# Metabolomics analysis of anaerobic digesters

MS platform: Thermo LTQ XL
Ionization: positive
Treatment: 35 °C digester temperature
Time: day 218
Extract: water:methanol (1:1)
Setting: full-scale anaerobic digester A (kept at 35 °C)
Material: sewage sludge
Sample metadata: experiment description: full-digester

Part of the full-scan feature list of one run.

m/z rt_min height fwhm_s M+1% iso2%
200.013 14.68 2.8e4 10 - -
164.171 14.68 2.8e4 123 - -
164.079 14.68 2.0e4 12 - -
556.964 14.68 1.4e4 19 - -
222.026 14.68 1.4e4 41 - -
212.087 14.68 1.2e4 27 - -
361.029 14.68 1.2e4 9 - -
391.224 14.68 1.1e4 14 - -
164.129 14.68 1.1e4 6 - -
219.006 14.68 1.1e4 11 - -
330.897 14.68 9.4e3 17 - -
200.042 14.69 2.7e4 12 - -
268.097 14.69 2.7e4 7 - -
256.953 14.69 2.2e4 20 - -
104.107 14.69 1.7e4 11 - -
219.013 14.69 1.4e4 13 - -
139.993 14.69 1.3e4 12 - -
259.060 14.69 9.7e3 4 - -
141.005 14.71 2.8e4 8 - -
105.042 14.71 1.7e4 25 - -
139.989 14.71 1.7e4 24 - -
260.957 14.71 1.6e4 16 - -
256.945 14.71 1.4e4 9 - -
365.970 14.71 1.2e4 6 - -
320.523 14.71 1.2e4 19 - -
164.095 14.71 1.0e4 9 - -
415.957 14.71 9.5e3 4 - -
81.520 14.72 4.4e4 17 - -
59.061 14.72 2.2e4 5 - -
143.994 14.72 1.4e4 26 - -
160.515 14.72 1.1e4 8 - -
221.021 14.72 1.1e4 18 - -
316.001 14.74 7.2e4 55 - -
217.049 14.74 6.2e4 54 - -
98.975 14.74 6.1e4 9 - -
100.112 14.74 1.3e4 23 - -
199.982 14.74 9.8e3 5 - -
157.974 14.74 9.4e3 20 - -
356.472 14.75 3.3e4 34 - -
277.477 14.75 2.9e4 29 - -
102.034 14.75 2.7e4 9 - -
320.978 14.75 2.3e4 29 - -
207.488 14.75 1.2e4 16 - -
164.093 14.75 1.0e4 5 - -
386.483 14.75 1.0e4 6 - -
242.030 14.75 9.9e3 6 - -
302.305 14.75 8.3e3 12 - -
286.106 14.76 1.4e4 24 - -
98.965 14.76 9.2e3 11 - -
200.027 14.78 5.9e4 24 - -
220.021 14.78 4.6e4 42 - -
139.999 14.78 1.7e4 13 - -
199.941 14.78 1.7e4 47 - -
299.987 14.78 1.0e4 7 - -
208.013 14.78 8.6e3 9 - -
202.027 14.79 3.2e4 44 - -
147.112 14.79 3.2e4 14 - -
158.985 14.79 2.4e4 26 - -
192.052 14.79 2.1e4 28 - -
164.095 14.79 1.5e4 12 - -
455.980 14.79 7.8e3 14 - -
98.975 14.81 5.2e4 4 - -
164.119 14.81 1.9e4 59 - -
107.031 14.82 1.9e4 12 - -
151.096 14.82 1.5e4 40 - -
218.975 14.82 1.4e4 13 - -
146.093 14.84 3.4e4 6 - -
261.047 14.84 1.5e4 20 - -
303.068 14.84 9.8e3 11 - -
338.968 14.85 5.5e4 31 - -
165.107 14.85 1.8e4 19 - -
256.949 14.85 1.8e4 19 - -
80.993 14.85 1.3e4 11 - -
104.992 14.85 1.2e4 53 - -
257.977 14.85 8.7e3 12 - -
131.117 14.85 8.1e3 7 - -
123.091 14.87 3.0e5 7 - -
251.044 14.87 1.1e4 12 - -
175.001 14.87 8.5e3 17 - -
200.009 14.88 1.4e4 12 - -
415.956 14.88 1.2e4 4 - -
166.116 14.88 9.8e3 40 - -
117.113 14.90 1.0e4 13 - -
98.966 14.90 8.7e3 10 - -
221.021 14.90 7.8e3 7 - -
223.010 14.91 1.7e4 35 - -
512.930 14.91 1.4e4 27 - -
175.118 14.91 1.1e4 4 - -
168.122 14.91 1.0e4 11 - -
473.991 14.91 9.5e3 17 - -
326.067 14.93 1.4e4 11 - -
158.001 14.93 9.9e3 33 - -
200.019 14.94 5.5e4 13 - -
268.097 14.94 3.1e4 6 - -
158.987 14.94 1.9e4 8 - -
286.121 14.94 1.4e4 19 - -
219.022 14.94 1.4e4 17 - -
232.929 14.94 7.9e3 10 - -
158.012 14.96 3.7e5 12 - -
124.086 14.96 1.9e4 38 - -
105.042 14.96 1.7e4 25 - -
197.955 14.96 1.5e4 35 - -
200.035 14.96 1.0e4 9 - -
256.945 14.96 1.0e4 6 - -
391.224 14.96 7.9e3 4 - -
77.004 14.96 7.7e3 13 - -
240.999 14.97 5.4e4 70 - -
158.986 14.97 2.6e4 11 - -
279.159 14.97 1.8e4 16 - -
61.047 14.97 1.6e4 16 - -
177.007 14.97 1.5e4 56 - -
290.512 14.97 1.4e4 15 - -
288.117 14.97 1.3e4 20 - -
164.122 14.97 1.3e4 37 - -
219.012 14.99 1.1e4 8 - -
72.879 14.99 8.2e3 8 - -
262.042 15.00 2.1e4 24 - -
455.347 15.00 1.1e4 10 - -
130.159 15.02 2.5e5 58 - -
239.106 15.02 9.7e3 12 - -
303.068 15.02 9.7e3 10 - -
165.109 15.03 3.2e5 6 - -
268.098 15.03 1.9e4 11 - -
139.991 15.03 1.5e4 31 - -
228.494 15.03 1.1e4 22 - -
158.002 15.03 8.6e3 6 - -
356.940 15.03 8.0e3 8 - -
77.071 15.05 2.4e4 22 - -
256.952 15.05 1.8e4 26 - -
60.045 15.06 1.0e4 9 - -
243.288 15.06 9.2e3 13 - -
98.975 15.08 4.1e4 14 - -
141.113 15.08 9.9e3 12 - -
241.528 15.09 2.4e4 27 - -
200.035 15.09 1.4e4 7 - -
326.067 15.09 1.3e4 19 - -
60.057 15.11 1.0e4 13 - -
158.012 15.12 3.4e5 20 - -
139.999 15.13 1.6e4 12 - -
159.999 15.15 1.6e4 20 - -
321.130 15.15 1.2e4 12 - -
100.112 15.15 9.8e3 7 - -
200.063 15.15 8.8e3 5 - -
306.263 15.15 8.3e3 10 - -
200.032 15.16 2.2e4 37 - -
164.080 15.16 1.6e4 22 - -
223.010 15.16 1.2e4 8 - -
324.060 15.16 1.2e4 48 - -
155.154 15.16 8.6e3 19 - -
200.019 15.18 4.4e4 16 - -
226.121 15.18 1.5e4 6 - -
370.295 15.18 1.0e4 13 - -
112.895 15.19 1.9e4 12 - -
107.031 15.19 1.5e4 21 - -
391.225 15.19 8.0e3 12 - -
130.159 15.21 2.4e5 4 - -
192.544 15.21 1.3e4 13 - -
218.029 15.21 1.2e4 12 - -
142.034 15.21 1.2e4 12 - -
99.091 15.21 1.0e4 18 - -
286.122 15.21 9.9e3 7 - -
302.305 15.21 9.6e3 13 - -
99.531 15.21 8.5e3 5 - -
194.584 15.21 8.4e3 107 - -
358.368 15.21 8.0e3 22 - -
386.482 15.21 7.8e3 14 - -
325.073 15.22 2.3e4 18 - -
268.103 15.22 1.6e4 20 - -
226.122 15.22 1.6e4 15 - -
286.120 15.22 1.5e4 20 - -
80.993 15.22 1.4e4 15 - -
104.107 15.22 1.4e4 15 - -
414.321 15.22 1.3e4 44 - -
219.013 15.22 1.1e4 9 - -
297.965 15.22 8.3e3 9 - -
294.929 15.24 3.2e4 49 - -
210.116 15.25 2.5e4 21 - -
168.068 15.25 1.9e4 24 - -
201.020 15.25 1.2e4 27 - -
104.992 15.25 1.2e4 10 - -
458.346 15.25 1.1e4 11 - -
98.000 15.25 1.1e4 19 - -
320.523 15.25 1.1e4 7 - -
175.001 15.25 7.9e3 17 - -
200.018 15.27 4.1e4 19 - -
331.172 15.27 9.2e3 15 - -
81.988 15.28 4.8e4 47 - -
364.091 15.28 3.2e4 26 - -
237.979 15.28 2.5e4 6 - -
255.989 15.28 2.2e4 35 - -
164.080 15.28 2.1e4 22 - -
164.140 15.28 1.9e4 20 - -
193.143 15.28 1.4e4 70 - -
163.132 15.28 1.2e4 20 - -
199.982 15.28 9.5e3 22 - -
96.921 15.28 9.2e3 31 - -
502.372 15.28 8.5e3 13 - -
287.117 15.30 1.2e5 25 - -
120.966 15.30 5.1e4 39 - -
204.141 15.30 2.1e4 16 - -
